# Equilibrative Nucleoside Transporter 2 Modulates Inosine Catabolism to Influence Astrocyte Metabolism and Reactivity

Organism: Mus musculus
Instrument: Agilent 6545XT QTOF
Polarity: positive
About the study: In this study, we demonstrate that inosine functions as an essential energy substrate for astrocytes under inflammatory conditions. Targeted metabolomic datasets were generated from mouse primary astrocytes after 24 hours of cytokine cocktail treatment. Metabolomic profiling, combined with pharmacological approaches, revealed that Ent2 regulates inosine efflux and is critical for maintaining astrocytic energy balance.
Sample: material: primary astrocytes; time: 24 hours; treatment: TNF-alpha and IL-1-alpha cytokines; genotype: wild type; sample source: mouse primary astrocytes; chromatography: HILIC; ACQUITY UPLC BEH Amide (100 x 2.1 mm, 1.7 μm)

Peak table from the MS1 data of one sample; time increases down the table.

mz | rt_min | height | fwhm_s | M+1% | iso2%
1189.855 | 0.91 | 2.9e2 | 3 | - | -
520.332 | 0.92 | 1.3e3 | 2 | - | -
485.964 | 0.92 | 1.3e3 | 10 | - | -
608.385 | 0.92 | 9.2e2 | 2 | - | -
838.909 | 0.92 | 7.8e2 | 9 | - | -
245.136 | 0.92 | 7.2e2 | 2 | - | -
273.166 | 0.93 | 1.3e3 | 2 | - | -
432.279 | 0.93 | 1.2e3 | 2 | - | -
564.358 | 0.93 | 1.2e3 | 2 | - | -
476.305 | 0.93 | 1.1e3 | 2 | - | -
388.254 | 0.93 | 1.1e3 | 5 | - | -
253.996 | 0.93 | 7.5e2 | 10 | - | -
602.947 | 0.93 | 6.5e2 | 9 | - | -
124.025 | 0.94 | 1.0e3 | 6 | - | -
349.183 | 0.94 | 4.9e2 | 4 | - | -
101.008 | 0.94 | 4.7e2 | 5 | - | -
172.133 | 0.94 | 3.7e2 | 7 | - | -
953.893 | 0.94 | 2.8e2 | 7 | - | -
82.998 | 0.95 | 1.1e3 | 7 | - | -
158.997 | 0.95 | 4.5e2 | 4 | - | -
143.019 | 0.95 | 4.8e2 | 4 | - | -
284.179 | 0.95 | 2.7e2 | 2 | - | -
305.157 | 0.97 | 1.4e3 | 4 | - | -
124.076 | 0.97 | 5.2e2 | 5 | - | -
175.152 | 0.97 | 3.2e2 | 3 | - | -
141.110 | 0.98 | 1.2e3 | 5 | - | -
180.101 | 0.98 | 2.8e2 | 4 | - | -
179.938 | 0.98 | 2.7e2 | 6 | - | -
112.076 | 0.99 | 4.0e2 | 6 | - | -
104.107 | 1.00 | 7.9e2 | 15 | - | -
146.165 | 1.00 | 4.5e2 | 7 | - | -
163.959 | 1.00 | 3.0e2 | 4 | - | -
112.112 | 1.00 | 2.9e2 | 3 | - | -
135.044 | 1.00 | 2.7e2 | 2 | - | -
194.117 | 1.00 | 1.1e3 | 10 | - | -
434.312 | 1.00 | 4.4e2 | 10 | - | -
158.165 | 1.00 | 4.4e2 | 5 | - | -
121.040 | 1.00 | 2.9e2 | 5 | - | -
203.223 | 1.02 | 8.7e2 | 7 | - | -
141.138 | 1.02 | 3.6e2 | 3 | - | -
129.139 | 1.03 | 7.4e2 | 8 | - | -
227.186 | 1.03 | 4.9e2 | 6 | - | -
386.083 | 1.03 | 3.2e2 | 5 | - | -
473.264 | 1.04 | 6.1e2 | 9 | - | -
240.152 | 1.04 | 3.8e2 | 5 | - | -
196.127 | 1.05 | 3.1e2 | 2 | - | -
90.935 | 1.07 | 2.8e2 | 10 | - | -
261.035 | 1.09 | 4.0e2 | 15 | - | -
222.113 | 1.10 | 4.4e2 | 11 | - | -
388.254 | 1.10 | 1.0e3 | 3 | - | -
139.088 | 1.10 | 9.6e2 | 5 | - | -
254.000 | 1.10 | 5.4e2 | 4 | - | -
564.357 | 1.10 | 3.7e2 | 7 | - | -
172.132 | 1.10 | 3.4e2 | 3 | - | -
1072.872 | 1.10 | 3.2e2 | 7 | - | -
344.227 | 1.11 | 1.1e3 | 3 | - | -
327.201 | 1.11 | 7.4e2 | 3 | - | -
300.201 | 1.11 | 7.2e2 | 4 | - | -
432.279 | 1.11 | 7.1e2 | 2 | - | -
316.988 | 1.11 | 4.4e2 | 7 | - | -
297.100 | 1.11 | 3.7e2 | 2 | - | -
202.180 | 1.12 | 7.4e2 | 4 | - | -
189.999 | 1.12 | 3.6e2 | 2 | - | -
286.997 | 1.13 | 1.1e3 | 3 | - | -
177.112 | 1.13 | 6.8e2 | 4 | - | -
99.055 | 1.13 | 5.2e2 | 2 | - | -
113.107 | 1.13 | 2.2e2 | 5 | - | -
402.071 | 1.14 | 5.4e2 | 3 | - | -
226.180 | 1.14 | 5.1e2 | 2 | - | -
126.072 | 1.14 | 4.1e2 | 2 | - | -
386.083 | 1.15 | 6.3e2 | 5 | - | -
251.982 | 1.15 | 3.4e2 | 5 | - | -
733.834 | 1.15 | 2.8e2 | 5 | - | -
227.223 | 1.17 | 1.2e3 | 15 | - | -
158.166 | 1.18 | 4.0e2 | 6 | - | -
135.081 | 1.19 | 3.8e2 | 11 | - | -
213.103 | 1.19 | 4.4e2 | 2 | - | -
193.122 | 1.19 | 3.1e2 | 5 | - | -
444.404 | 1.19 | 2.8e2 | 6 | - | -
427.377 | 1.20 | 8.8e2 | 9 | - | -
492.917 | 1.20 | 5.8e2 | 9 | - | -
111.044 | 1.20 | 5.7e2 | 9 | - | -
228.194 | 1.20 | 4.9e2 | 47 | - | -
165.092 | 1.20 | 4.0e2 | 5 | - | -
730.876 | 1.20 | 2.9e2 | 7 | - | -
167.107 | 1.21 | 1.3e3 | 9 | - | -
195.137 | 1.21 | 1.0e3 | 2 | - | -
141.969 | 1.21 | 4.8e2 | 7 | - | -
724.884 | 1.21 | 3.9e2 | 20 | - | -
731.836 | 1.21 | 3.5e2 | 9 | - | -
421.328 | 1.21 | 3.4e2 | 2 | - | -
250.179 | 1.21 | 2.9e2 | 2 | - | -
215.126 | 1.22 | 1.1e3 | 6 | - | -
726.881 | 1.22 | 8.9e2 | 10 | - | -
169.086 | 1.22 | 7.6e2 | 31 | - | -
180.138 | 1.22 | 6.2e2 | 4 | - | -
728.879 | 1.22 | 5.9e2 | 10 | - | -
153.091 | 1.22 | 5.7e2 | 5 | - | -
101.040 | 1.22 | 5.5e2 | 3 | - | -
157.943 | 1.22 | 5.5e2 | 7 | - | -
490.920 | 1.22 | 4.5e2 | 9 | - | -
117.986 | 1.22 | 4.3e2 | 5 | - | -
141.110 | 1.22 | 3.9e2 | 5 | - | -
245.101 | 1.22 | 3.8e2 | 3 | - | -
142.091 | 1.22 | 3.5e2 | 3 | - | -
227.201 | 1.22 | 2.3e2 | 3 | - | -
134.063 | 1.23 | 1.2e3 | 6 | - | -
59.049 | 1.23 | 1.1e3 | 7 | - | -
139.972 | 1.23 | 1.0e3 | 9 | - | -
111.081 | 1.23 | 8.9e2 | 5 | - | -
373.937 | 1.23 | 7.7e2 | 9 | - | -
375.935 | 1.23 | 6.8e2 | 10 | - | -
265.135 | 1.23 | 3.7e2 | 4 | - | -
489.958 | 1.23 | 3.3e2 | 2 | - | -
317.174 | 1.24 | 8.7e2 | 3 | - | -
84.003 | 1.24 | 8.0e2 | 5 | - | -
109.064 | 1.24 | 7.4e2 | 8 | - | -
168.138 | 1.24 | 6.0e2 | 4 | - | -
198.127 | 1.24 | 5.9e2 | 4 | - | -
213.146 | 1.24 | 5.4e2 | 6 | - | -
55.990 | 1.24 | 4.5e2 | 6 | - | -
203.977 | 1.24 | 3.9e2 | 6 | - | -
267.157 | 1.24 | 3.2e2 | 4 | - | -
747.812 | 1.24 | 3.0e2 | 3 | - | -
234.149 | 1.24 | 2.5e2 | 2 | - | -
178.122 | 1.24 | 7.7e2 | 4 | - | -
135.104 | 1.24 | 6.7e2 | 4 | - | -
180.102 | 1.24 | 4.9e2 | 19 | - | -
147.092 | 1.24 | 4.7e2 | 3 | - | -
159.059 | 1.24 | 4.5e2 | 3 | - | -
227.157 | 1.24 | 4.3e2 | 3 | - | -
172.112 | 1.24 | 4.3e2 | 4 | - | -
389.911 | 1.24 | 4.2e2 | 5 | - | -
211.134 | 1.24 | 4.2e2 | 44 | - | -
220.206 | 1.24 | 4.0e2 | 3 | - | -
206.190 | 1.24 | 3.6e2 | 2 | - | -
277.180 | 1.24 | 3.3e2 | 2 | - | -
365.035 | 1.24 | 2.7e2 | 3 | - | -
102.091 | 1.25 | 1.4e3 | 5 | - | -
83.050 | 1.25 | 1.3e3 | 5 | - | -
134.097 | 1.25 | 1.2e3 | 4 | - | -
235.019 | 1.25 | 1.2e3 | 6 | - | -
139.075 | 1.25 | 1.1e3 | 6 | - | -
226.158 | 1.25 | 7.4e2 | 5 | - | -
99.044 | 1.25 | 7.1e2 | 33 | - | -
118.978 | 1.25 | 6.9e2 | 6 | - | -
248.052 | 1.25 | 6.3e2 | 4 | - | -
208.170 | 1.25 | 6.1e2 | 4 | - | -
164.107 | 1.25 | 5.5e2 | 4 | - | -
239.127 | 1.25 | 5.3e2 | 6 | - | -
90.092 | 1.25 | 5.3e2 | 5 | - | -
240.196 | 1.25 | 4.6e2 | 4 | - | -
316.320 | 1.25 | 4.5e2 | 6 | - | -
391.908 | 1.25 | 4.0e2 | 5 | - | -
130.065 | 1.25 | 3.7e2 | 2 | - | -
57.034 | 1.25 | 3.4e2 | 5 | - | -
182.154 | 1.26 | 1.4e3 | 4 | - | -
95.086 | 1.26 | 1.3e3 | 8 | - | -
212.143 | 1.26 | 1.3e3 | 5 | - | -
196.133 | 1.26 | 1.1e3 | 3 | - | -
124.110 | 1.26 | 7.4e2 | 4 | - | -
114.092 | 1.26 | 7.2e2 | 12 | - | -
55.054 | 1.26 | 6.7e2 | 7 | - | -
191.154 | 1.26 | 6.0e2 | 4 | - | -
181.123 | 1.26 | 5.9e2 | 7 | - | -
176.875 | 1.26 | 5.2e2 | 10 | - | -
226.144 | 1.26 | 5.1e2 | 5 | - | -
238.181 | 1.26 | 5.0e2 | 6 | - | -
95.024 | 1.26 | 4.6e2 | 4 | - | -
172.096 | 1.26 | 4.4e2 | 3 | - | -
236.165 | 1.26 | 4.1e2 | 3 | - | -
684.200 | 1.26 | 4.0e2 | 3 | - | -
198.185 | 1.26 | 3.6e2 | 3 | - | -
226.179 | 1.26 | 3.5e2 | 3 | - | -
758.219 | 1.26 | 3.2e2 | 4 | - | -
252.159 | 1.26 | 3.2e2 | 3 | - | -
237.195 | 1.27 | 1.4e3 | 5 | - | -
128.107 | 1.27 | 1.3e3 | 2 | - | -
110.060 | 1.27 | 1.1e3 | 5 | - | -
140.107 | 1.27 | 8.7e2 | 4 | - | -
109.101 | 1.27 | 8.5e2 | 22 | - | -
115.076 | 1.27 | 8.4e2 | 11 | - | -
214.144 | 1.27 | 7.0e2 | 4 | - | -
109.076 | 1.27 | 6.8e2 | 42 | - | -
161.107 | 1.27 | 6.7e2 | 4 | - | -
346.124 | 1.27 | 6.4e2 | 3 | - | -
216.123 | 1.27 | 6.0e2 | 5 | - | -
93.070 | 1.27 | 5.9e2 | 13 | - | -
126.091 | 1.27 | 5.5e2 | 3 | - | -
144.082 | 1.27 | 5.2e2 | 5 | - | -
374.945 | 1.27 | 5.1e2 | 3 | - | -
182.118 | 1.27 | 4.3e2 | 3 | - | -
255.195 | 1.27 | 3.8e2 | 8 | - | -
390.919 | 1.27 | 3.3e2 | 3 | - | -
175.123 | 1.27 | 2.9e2 | 4 | - | -
105.071 | 1.27 | 2.7e2 | 3 | - | -
281.160 | 1.28 | 1.4e3 | 2 | - | -
101.071 | 1.28 | 1.2e3 | 4 | - | -
189.999 | 1.28 | 9.4e2 | 2 | - | -
113.060 | 1.28 | 8.0e2 | 13 | - | -
